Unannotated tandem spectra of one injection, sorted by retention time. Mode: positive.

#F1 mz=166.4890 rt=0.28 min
peak_mz = 153.9592 152.9666 152.9305 150.9711 150.9512 148.9557 145.9859 144.9878 143.9901 134.9560 134.9197 132.9608 124.9900 123.9914 122.9937 115.9838 114.9860 113.9885 81.0174 80.0251 79.0217 78.0139 70.9423 64.0150 62.9906 62.0191 61.0113
Relative intensity = 4.9 8.8 2.5 15.2 17.5 25.8 6.1 14.5 18.3 8.4 3.7 15.9 10.6 15.5 11.1 3.7 5.6 4.6 4.2 2.1 51.7 100.0 2.3 2.9 54.3 17.4 19.3

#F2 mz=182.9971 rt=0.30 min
peak_mz = 168.9609 167.9649 166.9662 165.9584 165.0026 152.9954 152.9412 150.9348 149.9541 148.9557 145.9829 144.9877 143.9901 136.9776 135.0009 132.9244 125.9957 124.9864 123.9912 122.9937 115.9812 113.9884 106.9759 102.9991 97.9703 79.0217 62.0191 61.0113
Relative intensity = 4.2 9.2 52.8 3.9 5.5 7.2 4.4 4.2 14.8 22.7 71.8 6.5 84.1 13.8 10.2 9.3 3.2 6.8 8.3 75.8 78.6 21.8 7.0 5.4 3.5 100.0 37.5 6.7

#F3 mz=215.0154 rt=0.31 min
peak_mz = 146.0069 137.0016 125.0105 116.0052 106.9999 97.9946 86.0039 79.0217
Relative intensity = 63.0 20.0 17.3 100.0 11.8 3.0 2.9 2.3

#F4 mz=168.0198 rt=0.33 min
peak_mz = 154.9624 153.9931 152.9666 152.9309 151.9508 150.9510 145.9855 144.9878 138.0181 136.9517 134.9560 134.9198 131.0070 124.9890 123.9914 114.9859 108.0164 90.9480 81.0174 80.0096 79.0216 78.0138 72.9376 64.9864 62.9906 62.0192 61.0113
Relative intensity = 2.3 3.2 25.0 2.4 2.2 44.7 7.8 29.0 19.0 3.0 35.7 4.8 3.6 3.9 19.3 5.3 22.8 2.9 2.7 8.0 36.7 100.0 4.2 4.6 58.6 8.7 19.6

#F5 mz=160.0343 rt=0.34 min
peak_mz = 82.0207 81.0174 80.0251 80.0210 79.0217 65.9941 63.9984
Relative intensity = 66.0 100.0 65.9 21.8 77.4 4.0 4.1

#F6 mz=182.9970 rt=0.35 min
peak_mz = 167.9646 166.9664 165.9586 165.0025 152.9952 152.9413 150.9349 149.9543 148.9556 145.9830 144.9877 143.9902 136.9775 135.0010 132.9244 127.0157 124.9865 123.9912 122.9937 115.9812 113.9884 106.9757 104.9826 102.9993 98.9844 79.0217 62.0192 61.0113
Relative intensity = 8.1 52.1 3.8 6.9 8.3 3.9 6.6 13.8 27.2 58.1 5.6 91.8 19.8 11.6 9.7 5.3 4.7 6.2 75.0 74.1 31.1 6.3 5.1 7.2 12.4 100.0 38.0 5.1

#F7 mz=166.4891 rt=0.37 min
peak_mz = 154.9931 153.9595 152.9668 150.9710 150.9512 148.9557 145.9857 144.9878 143.9901 134.9563 134.9195 132.9607 124.9905 123.9914 122.9937 115.9842 114.9861 113.9885 89.0712 81.0174 80.0252 79.0217 78.0139 72.0450 64.0150 62.9906 62.0191 61.0114
Relative intensity = 3.0 7.7 6.1 15.4 19.1 26.6 9.8 9.2 20.8 7.6 4.1 18.6 19.2 17.7 10.0 4.7 7.1 5.2 12.7 5.3 2.5 59.7 100.0 3.9 2.7 51.9 21.6 19.7

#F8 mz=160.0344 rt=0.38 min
peak_mz = 82.0207 81.0175 80.0250 80.0210 79.0217 65.9942 63.9984
Relative intensity = 64.8 100.0 64.6 19.9 75.1 4.5 3.6

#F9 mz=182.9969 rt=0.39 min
peak_mz = 168.9613 167.9643 166.9662 165.0027 152.9957 152.9412 149.9538 148.9556 145.9829 144.9874 143.9901 136.9777 135.0008 132.9243 127.0153 124.9865 123.9916 122.9937 116.0052 115.9812 113.9884 106.9758 105.0369 102.9991 98.9844 79.0217 62.0191 61.0113
Relative intensity = 4.5 9.5 51.7 5.2 7.9 5.1 12.5 26.3 61.6 8.0 89.7 14.7 15.0 8.9 7.5 5.6 5.8 76.0 5.2 69.9 26.3 6.0 22.2 7.0 22.9 100.0 39.2 6.1

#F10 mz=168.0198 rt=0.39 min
peak_mz = 153.9931 152.9666 152.9311 151.9521 150.9510 145.9855 144.9878 138.0181 136.9521 134.9560 134.9197 131.0070 124.9891 123.9913 114.9860 108.0165 90.9479 81.0174 80.0096 79.0216 78.0139 72.9376 64.9864 62.9906 62.0191 61.0113
Relative intensity = 2.8 27.4 2.1 2.9 45.5 9.3 26.1 16.7 2.1 33.2 4.6 3.5 3.6 18.8 4.8 22.4 2.6 3.1 8.8 36.0 100.0 4.0 5.2 59.7 9.6 21.6

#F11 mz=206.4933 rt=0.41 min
peak_mz = 197.9574 196.9565 179.9483 178.9459 168.9615 155.9912 153.9933 152.9665 150.9509 146.9850 144.9877 134.9561 128.1069 123.9913 114.9860 79.0216 78.0138 62.9906 62.0191 61.0113
Relative intensity = 2.0 53.4 2.0 31.7 15.7 4.9 6.9 10.4 22.1 2.0 65.3 14.7 2.6 11.6 3.4 33.9 100.0 28.7 3.1 15.0

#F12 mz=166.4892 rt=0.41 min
peak_mz = 154.9932 153.9590 152.9664 152.9303 150.9711 150.9513 148.9557 145.9859 144.9878 143.9901 134.9559 134.9196 132.9607 124.9902 123.9914 122.9936 115.9838 114.9861 113.9884 90.9480 89.0713 81.0173 79.0216 78.0139 64.0149 62.9906 62.0192 61.0113
Relative intensity = 3.8 6.3 8.6 3.1 13.8 20.5 22.0 5.7 14.3 14.8 9.5 4.8 15.0 14.6 17.9 10.1 4.2 5.4 4.8 2.4 5.3 4.0 56.9 100.0 3.2 51.5 16.3 19.4

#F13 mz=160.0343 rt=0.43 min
peak_mz = 82.0207 81.0174 80.0250 80.0210 79.0217 65.9941 63.9984
Relative intensity = 66.8 100.0 63.3 21.6 74.3 4.0 3.3

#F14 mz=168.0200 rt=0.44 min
peak_mz = 153.9924 152.9666 152.9478 152.9306 151.9518 150.9510 145.9856 144.9877 138.0181 136.9521 134.9560 134.9197 131.0070 124.9890 123.9913 114.9862 108.0165 90.9481 89.9400 81.0174 80.0096 79.0216 78.0138 72.9376 64.9863 62.9906 62.0191 61.0113
Relative intensity = 2.6 25.5 3.8 2.5 2.2 43.0 10.1 27.1 16.6 3.1 33.3 4.0 2.5 2.8 17.4 4.8 22.0 2.9 2.2 3.2 7.5 38.0 100.0 4.6 3.8 58.2 8.5 21.0

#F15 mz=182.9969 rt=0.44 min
peak_mz = 167.9648 166.9662 165.9583 165.0025 152.9957 152.9416 150.9349 149.9544 148.9559 145.9829 143.9901 136.9774 135.0009 132.9243 127.0154 124.9865 122.9936 116.0051 115.9812 113.9884 106.9757 105.0369 104.9833 102.9991 98.9844 79.0217 62.0191 61.0112
Relative intensity = 9.4 46.7 6.4 7.3 10.0 5.8 6.0 14.6 25.4 66.5 93.2 16.0 11.3 11.9 7.2 5.7 77.2 7.1 72.0 33.5 9.3 20.4 5.8 7.5 17.2 100.0 36.9 5.7

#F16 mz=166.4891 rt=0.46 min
peak_mz = 153.9586 152.9664 152.9497 152.9307 150.9708 150.9511 148.9558 145.9861 144.9878 143.9901 134.9561 134.9198 132.9608 124.9903 123.9914 122.9936 115.9839 114.9860 113.9885 90.9483 89.0712 81.0173 79.0217 78.0139 62.9906 62.0191 61.0113
Relative intensity = 4.4 10.1 2.1 3.1 13.6 23.9 18.3 6.0 22.8 14.7 9.5 2.8 12.7 13.1 13.3 9.9 4.1 6.2 3.6 2.0 3.2 3.4 49.1 100.0 52.8 16.3 16.8

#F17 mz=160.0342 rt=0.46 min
peak_mz = 82.0207 81.0174 80.0251 80.0210 79.0217 65.9941 63.9984
Relative intensity = 65.7 100.0 67.5 21.4 75.3 4.2 3.6

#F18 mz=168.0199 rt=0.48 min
peak_mz = 153.9933 152.9667 151.9523 150.9510 145.9857 144.9878 138.0181 136.9522 134.9561 134.9197 131.0070 124.9893 123.9914 114.9861 108.0165 90.9479 81.0174 80.0096 79.0216 78.0139 72.9377 64.9864 62.9906 62.0192 61.0113
Relative intensity = 2.3 26.6 2.2 42.1 7.5 28.2 14.5 3.0 31.0 4.1 2.6 3.4 18.3 6.9 17.1 2.8 3.2 8.1 38.1 100.0 4.0 4.2 57.4 8.7 19.7

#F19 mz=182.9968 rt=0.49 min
peak_mz = 167.9645 166.9662 165.9583 165.0024 152.9949 152.9409 150.9349 149.9541 148.9558 145.9829 143.9902 136.9778 135.0010 132.9244 127.0151 124.9864 122.9937 116.0051 115.9812 113.9884 106.9760 105.0369 104.9831 102.9990 98.9843 79.0217 62.0191 61.0112
Relative intensity = 10.1 50.3 6.0 7.1 9.5 4.8 6.9 15.0 21.1 51.6 83.3 15.2 11.5 9.7 5.6 7.0 82.7 5.5 74.9 33.0 6.4 15.7 6.4 8.4 12.1 100.0 40.3 6.0

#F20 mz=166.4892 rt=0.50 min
peak_mz = 153.9592 152.9661 152.9309 150.9710 150.9513 148.9557 145.9857 144.9877 143.9901 137.9768 134.9562 134.9194 132.9607 132.9246 124.9902 123.9913 122.9934 115.9843 114.9858 113.9884 89.0712 81.0173 79.0216 78.0139 64.0149 62.9906 62.0191 61.0113
Relative intensity = 7.8 8.1 2.4 16.7 18.2 26.8 7.4 9.5 23.3 2.4 7.3 3.2 16.3 3.0 18.2 16.0 13.6 4.0 6.3 5.2 2.6 5.4 58.4 100.0 2.9 58.4 22.4 19.8

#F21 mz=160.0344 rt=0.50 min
peak_mz = 82.0207 81.0174 80.0250 80.0210 79.0217 65.9942 63.9984
Relative intensity = 66.7 100.0 66.0 21.7 76.6 3.9 3.7

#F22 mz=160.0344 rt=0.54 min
peak_mz = 82.0207 81.0174 80.0251 80.0210 79.0217 65.9941 63.9984
Relative intensity = 65.8 100.0 63.4 21.5 74.4 4.1 3.7

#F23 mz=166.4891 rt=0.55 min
peak_mz = 154.9928 153.9593 152.9952 152.9665 152.9303 150.9711 150.9512 148.9557 145.9858 144.9879 143.9901 134.9560 134.9198 132.9607 124.9903 123.9913 122.9937 115.9838 114.9859 113.9884 81.0174 80.0250 79.0216 78.0139 64.0149 62.9906 62.0192 61.0113
Relative intensity = 3.5 6.6 2.2 8.8 2.7 16.8 20.0 25.9 8.2 12.3 21.2 7.7 2.9 17.2 16.2 13.6 9.9 2.1 5.4 4.0 4.0 3.1 57.3 100.0 2.2 54.9 16.6 20.7

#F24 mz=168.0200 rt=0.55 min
peak_mz = 154.9620 153.9927 152.9666 152.9315 150.9510 145.9856 144.9878 138.0181 136.9523 134.9560 134.9198 131.0069 124.9893 123.9913 114.9859 108.0165 90.9479 81.0175 80.0096 79.0216 78.0139 72.9375 64.9864 62.9906 62.0191 61.0113
Relative intensity = 2.2 2.9 25.7 2.3 43.5 7.3 26.7 15.9 3.0 30.5 4.0 2.3 3.3 16.7 5.8 17.2 3.0 2.7 7.8 36.4 100.0 4.4 3.9 58.8 8.2 21.0

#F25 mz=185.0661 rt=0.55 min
peak_mz = 182.9445 170.9616 168.9825 168.9617 154.9932 153.9592 152.9517 151.9424 150.9509 145.9866 144.9878 137.9770 134.9195 133.9969 124.9912 123.9913 115.9844 114.9860 107.0526 81.0174 80.0249 79.0217 78.0139 65.0062 64.0149 62.9906 62.0191 61.0113
Relative intensity = 5.3 14.7 4.8 23.1 57.9 37.5 11.5 4.0 12.0 41.3 14.9 3.5 5.3 10.5 64.8 18.7 6.6 10.1 100.0 8.1 3.7 81.4 75.7 63.3 3.4 25.0 30.7 12.0

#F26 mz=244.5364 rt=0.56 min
peak_mz = 228.9649 226.0291 210.9542 185.9645 185.0056 184.9771 183.9692 168.9618 166.9954 157.0110 150.9513 144.9879 124.0518 123.9912 123.0809 95.0858 88.9530 79.0217 63.9983 61.0113 55.9351
Relative intensity = 5.0 4.4 2.0 3.4 18.9 8.1 7.7 9.4 9.9 10.7 10.8 3.2 6.8 3.0 2.6 2.2 6.3 100.0 2.5 8.5 2.8

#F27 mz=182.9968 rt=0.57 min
peak_mz = 167.9646 166.9664 165.0030 152.9950 152.9410 150.9352 149.9538 148.9557 145.9829 144.9873 143.9901 136.9772 135.0008 132.9241 124.9866 123.0130 122.9936 115.9812 113.9885 106.9760 105.0370 104.9828 102.9992 98.9843 79.0217 62.9907 62.0192 61.0113
Relative intensity = 8.7 50.7 8.6 16.3 6.8 6.8 13.1 25.8 59.5 7.7 97.2 14.2 13.3 10.3 5.9 10.7 83.5 68.4 29.7 6.5 17.4 5.6 8.7 10.4 100.0 5.3 35.0 6.5

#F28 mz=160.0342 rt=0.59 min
peak_mz = 82.0207 81.0174 80.0250 80.0210 79.0217 65.9942 63.9984
Relative intensity = 66.3 100.0 65.8 21.1 76.2 3.6 4.0

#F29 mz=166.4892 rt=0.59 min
peak_mz = 154.9930 153.9590 152.9668 150.9712 150.9515 148.9558 145.9861 144.9882 143.9901 134.9563 134.9197 133.9965 132.9607 132.9249 124.9903 123.9914 122.9937 115.9841 114.9863 113.9884 81.0175 79.0217 78.0139 70.9424 64.0148 62.9906 62.0192 61.0113
Relative intensity = 4.5 8.3 4.8 15.8 14.8 29.3 8.3 8.7 21.8 5.5 4.5 2.9 17.3 2.4 16.8 15.5 10.0 3.8 6.0 4.7 6.2 62.0 100.0 3.2 2.6 52.2 20.5 20.6

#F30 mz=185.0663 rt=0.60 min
peak_mz = 170.9618 168.9614 154.9932 153.9593 152.9518 150.9511 145.9865 144.9878 133.9968 124.9913 123.9914 114.9861 107.0526 79.0217 78.0139 65.0062 62.9906 62.0191 61.0113
Relative intensity = 3.2 4.5 12.6 8.8 2.3 2.4 9.4 3.0 2.9 13.6 5.0 2.3 100.0 22.2 16.4 25.7 5.7 5.6 2.7

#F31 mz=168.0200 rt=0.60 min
peak_mz = 154.9623 153.9931 152.9666 152.9317 151.9518 150.9510 145.9857 144.9878 138.0182 136.9520 134.9561 134.9197 131.0072 124.9891 123.9914 114.9860 108.0165 90.9478 89.9400 81.0175 80.0097 79.0216 78.0139 72.9376 64.9863 62.9906 62.0191 61.0114
Relative intensity = 2.1 2.4 27.6 2.0 2.5 44.3 8.6 26.0 13.3 2.9 32.2 4.8 2.8 3.9 21.6 6.2 17.4 2.3 2.4 2.9 7.6 39.2 100.0 4.0 4.0 59.8 9.2 21.7

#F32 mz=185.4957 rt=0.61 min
peak_mz = 172.9574 170.9621 168.9616 155.9910 155.9548 154.9932 153.9592 152.9517 150.9511 146.9854 145.9867 144.9879 133.9969 125.9893 124.9914 123.9914 115.9843 108.0562 107.0526 81.0174 79.0217 78.0139 65.0062 62.9906 62.0191 61.0113
Relative intensity = 2.3 5.2 5.2 12.1 5.8 17.0 11.8 3.6 2.6 5.4 13.6 3.1 3.2 10.4 20.3 4.3 2.4 6.0 100.0 2.9 33.0 34.9 25.4 11.7 8.5 5.0

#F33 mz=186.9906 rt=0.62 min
peak_mz = 172.9570 158.9534 157.9525 156.9893 156.9444 155.9908 155.9550 153.9590 153.9388 147.9842 146.9852 135.9932 126.9874 125.9894 109.0484 108.0561 107.0526 81.0175 80.0096 79.0217 79.0173 78.0139 67.0019 65.0063 64.9863 62.9906 62.0191 61.0114
Relative intensity = 8.4 10.2 17.4 46.6 5.1 14.1 24.1 4.5 4.8 17.3 4.6 6.3 22.5 23.1 92.8 8.6 100.0 15.7 17.1 48.5 7.1 96.3 19.8 23.6 4.8 31.2 13.8 16.5

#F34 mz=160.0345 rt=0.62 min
peak_mz = 82.0207 81.0175 80.0251 80.0210 79.0217 65.9941 63.9984
Relative intensity = 67.5 100.0 65.4 21.7 74.9 4.3 3.3

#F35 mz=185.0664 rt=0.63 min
peak_mz = 182.9448 170.9617 168.9827 168.9617 154.9932 153.9592 152.9516 150.9512 145.9865 144.9878 134.9197 133.9968 124.9913 123.9914 115.9845 114.9860 107.0526 81.0175 79.0217 78.0139 65.0062 62.9906 62.0191 61.0114
Relative intensity = 2.7 7.5 3.0 11.9 33.6 19.5 6.8 6.3 23.6 6.1 2.8 8.2 33.3 14.7 2.8 3.6 100.0 4.4 47.4 38.4 23.5 13.4 14.6 5.4

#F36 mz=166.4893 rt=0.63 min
peak_mz = 154.9932 153.9594 152.9667 150.9711 150.9514 148.9557 145.9854 144.9877 143.9901 137.9767 134.9561 134.9199 132.9608 124.9899 123.9913 122.9937 114.9860 113.9881 88.9528 81.0177 80.0249 79.0217 78.0139 72.9377 64.0150 62.9906 62.0191 61.0113
Relative intensity = 4.2 9.7 6.9 14.8 16.6 25.4 10.2 7.7 17.6 3.0 6.1 4.7 15.4 22.0 11.7 9.4 6.6 5.0 3.4 6.0 3.2 60.8 100.0 2.9 3.4 55.9 21.5 19.7

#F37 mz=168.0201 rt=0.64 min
peak_mz = 153.9931 152.9666 152.9479 152.9310 151.9522 150.9510 145.9856 144.9877 138.0181 136.9519 134.9560 134.9199 131.0069 124.9892 123.9913 114.9860 108.0165 90.9480 81.0175 80.0096 79.0216 78.0138 72.9376 64.9863 62.9906 62.0191 61.0113
Relative intensity = 2.0 28.1 3.8 3.1 2.6 45.5 8.9 26.2 14.1 3.0 28.9 4.3 2.1 2.9 17.6 7.2 20.0 3.4 2.9 8.5 37.7 100.0 4.7 4.1 60.8 8.4 19.6

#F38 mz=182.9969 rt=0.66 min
peak_mz = 167.9646 166.9662 165.0028 153.0144 152.9951 152.9415 151.9336 150.9349 149.9544 148.9557 145.9829 144.9880 143.9901 136.9782 135.0008 132.9245 124.9871 123.9917 122.9938 116.0058 115.9811 113.9884 105.0368 102.9992 98.9844 79.0217 62.0192 61.0113
Relative intensity = 6.2 44.9 10.4 4.7 9.7 6.4 4.5 5.0 11.9 26.2 53.2 7.1 80.4 14.6 11.7 9.9 9.9 6.6 89.9 4.6 64.9 31.0 6.1 11.3 6.2 100.0 34.6 8.3

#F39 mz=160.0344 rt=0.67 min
peak_mz = 82.0207 81.0174 80.0250 80.0210 79.0217 65.9941 63.9983
Relative intensity = 65.7 100.0 65.3 20.7 77.0 3.6 3.1

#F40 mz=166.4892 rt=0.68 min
peak_mz = 154.9930 153.9590 152.9660 152.9304 150.9711 150.9514 148.9556 145.9859 144.9878 143.9900 134.9562 134.9198 133.9972 132.9608 124.9903 123.9915 122.9935 115.9838 114.9857 113.9883 81.0175 80.0249 79.0217 78.0139 64.0149 62.9906 62.0191 61.0113
Relative intensity = 4.8 7.1 7.4 3.0 14.6 19.0 22.6 9.1 11.5 19.3 8.9 3.3 2.8 15.1 17.8 18.1 6.7 5.6 4.7 3.2 6.6 2.5 55.1 100.0 3.0 49.8 17.7 21.8

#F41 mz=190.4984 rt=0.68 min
peak_mz = 180.9529 179.9544 162.9514 130.0211 116.0052 80.0251 79.0217 63.9980 62.0191 61.0113
Relative intensity = 3.6 38.4 5.7 10.0 5.8 2.1 100.0 2.2 16.9 21.4

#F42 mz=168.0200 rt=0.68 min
peak_mz = 153.9933 152.9666 152.9310 151.9518 150.9510 145.9856 144.9878 138.0181 136.9520 135.9577 134.9560 134.9198 131.0071 124.9892 123.9913 114.9861 108.0165 90.9479 81.0175 80.0096 79.0216 78.0139 72.9376 64.9864 62.9906 62.0192 61.0113
Relative intensity = 2.7 24.8 2.5 2.2 43.2 8.6 29.0 18.1 3.1 2.1 32.7 3.5 2.3 2.9 19.8 6.8 17.5 3.7 2.8 7.3 38.6 100.0 4.0 4.8 58.7 7.2 20.0

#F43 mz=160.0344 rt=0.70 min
peak_mz = 82.0207 81.0174 80.0251 80.0210 79.0217 65.9942 63.9984
Relative intensity = 68.2 100.0 65.6 21.9 75.7 4.4 3.3

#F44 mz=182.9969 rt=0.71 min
peak_mz = 168.9618 167.9652 166.9662 165.0021 152.9955 152.9413 150.9351 149.9543 148.9559 145.9828 143.9902 136.9775 135.0011 132.9246 127.0149 124.9865 123.9912 122.9937 115.9811 113.9883 105.0368 104.9829 102.9990 98.9842 97.9704 79.0217 62.0191 61.0113
Relative intensity = 3.9 8.3 52.6 9.2 9.9 5.9 3.9 11.9 23.5 62.2 83.1 13.8 12.8 8.6 4.3 7.1 5.5 65.3 63.5 24.7 5.3 4.6 8.6 5.5 4.0 100.0 36.4 5.6

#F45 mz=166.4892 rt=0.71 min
peak_mz = 154.9927 153.9593 152.9665 152.9490 152.9299 150.9709 150.9513 148.9558 145.9857 144.9878 143.9901 134.9559 134.9195 132.9609 132.9244 124.9904 123.9916 122.9936 115.9841 114.9861 113.9882 81.0174 79.0217 78.0139 64.0148 62.9906 62.0192 61.0113
Relative intensity = 2.5 9.4 8.6 2.6 2.6 16.1 16.7 23.3 7.2 9.9 18.4 6.7 3.9 13.7 2.8 14.0 17.0 11.6 4.8 7.6 4.2 7.8 61.0 100.0 2.6 50.2 23.2 20.6

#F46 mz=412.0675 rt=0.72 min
peak_mz = 334.0528 286.0320 242.0232 224.0136 180.9943 162.1213 138.8689 135.9130 111.0026
Relative intensity = 7.3 100.0 62.3 31.5 8.2 6.1 6.2 6.7 6.7

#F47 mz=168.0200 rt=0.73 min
peak_mz = 153.9929 152.9666 152.9482 152.9310 151.9522 150.9511 145.9856 144.9878 138.0182 136.9520 134.9561 134.9197 131.0072 124.9889 123.9914 114.9861 108.0165 90.9479 89.9402 81.0175 80.0097 79.0216 78.0139 72.9376 64.9863 62.9906 62.0192 61.0113
Relative intensity = 3.1 25.2 3.5 2.3 2.8 45.2 9.5 29.0 16.1 2.1 30.6 4.1 2.3 3.3 17.9 7.3 19.9 3.6 2.3 2.7 9.1 37.3 100.0 4.1 5.1 55.6 8.4 21.9

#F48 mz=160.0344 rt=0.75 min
peak_mz = 82.0207 81.0174 80.0251 80.0210 79.0217 65.9941 63.9984
Relative intensity = 68.1 100.0 65.1 21.9 74.9 4.3 3.6

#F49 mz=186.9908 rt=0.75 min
peak_mz = 172.9584 168.9621 158.9539 157.9521 156.9893 156.9439 155.9908 155.9542 154.9465 153.9596 147.9842 146.9856 135.9928 134.9944 126.9876 125.9895 109.0487 107.0525 81.0173 80.0251 80.0096 79.0216 78.0139 65.0060 62.9906 62.0192 61.0113 59.9308
Relative intensity = 4.7 6.4 8.2 13.0 39.8 4.5 11.1 18.2 9.1 5.7 16.1 6.1 10.3 3.9 37.1 23.7 6.7 7.1 9.7 3.9 13.1 44.4 100.0 4.0 26.2 11.1 12.0 4.1

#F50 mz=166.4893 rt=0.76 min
peak_mz = 154.9929 153.9591 152.9669 152.9304 150.9708 150.9512 148.9557 145.9856 144.9877 143.9902 134.9563 134.9199 132.9608 124.9909 123.9914 122.9937 115.9841 114.9859 113.9884 107.0857 81.0175 80.0251 79.0217 78.0139 64.0149 62.9906 62.0192 61.0113
Relative intensity = 6.4 11.3 7.4 3.4 12.7 20.3 21.4 11.7 10.8 19.3 5.7 5.2 14.3 18.6 15.9 10.2 6.8 7.3 3.6 8.5 6.9 3.3 57.9 100.0 4.7 50.2 21.3 19.3

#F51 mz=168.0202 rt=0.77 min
peak_mz = 153.9930 152.9666 152.9480 152.9309 150.9510 145.9855 144.9878 138.0181 136.9520 134.9560 134.9198 131.0074 124.9891 123.9914 114.9862 108.0165 90.9480 81.0175 80.0096 79.0216 78.0139 72.9376 64.9863 62.9906 62.0191 61.0113
Relative intensity = 2.3 26.9 3.6 2.5 43.6 7.8 26.0 16.7 3.0 33.8 4.6 2.1 3.2 17.2 6.4 21.0 3.6 2.8 8.6 39.0 100.0 4.5 4.3 60.0 10.0 24.4

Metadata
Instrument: LTQ Orbitrap
Preparation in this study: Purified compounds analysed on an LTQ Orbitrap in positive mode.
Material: purified plant natural compounds
Method: LTQ Orbitrap, positive mode
Run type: standard
Project: MSMS-Chooser-[PF077-STDS-01]
Repository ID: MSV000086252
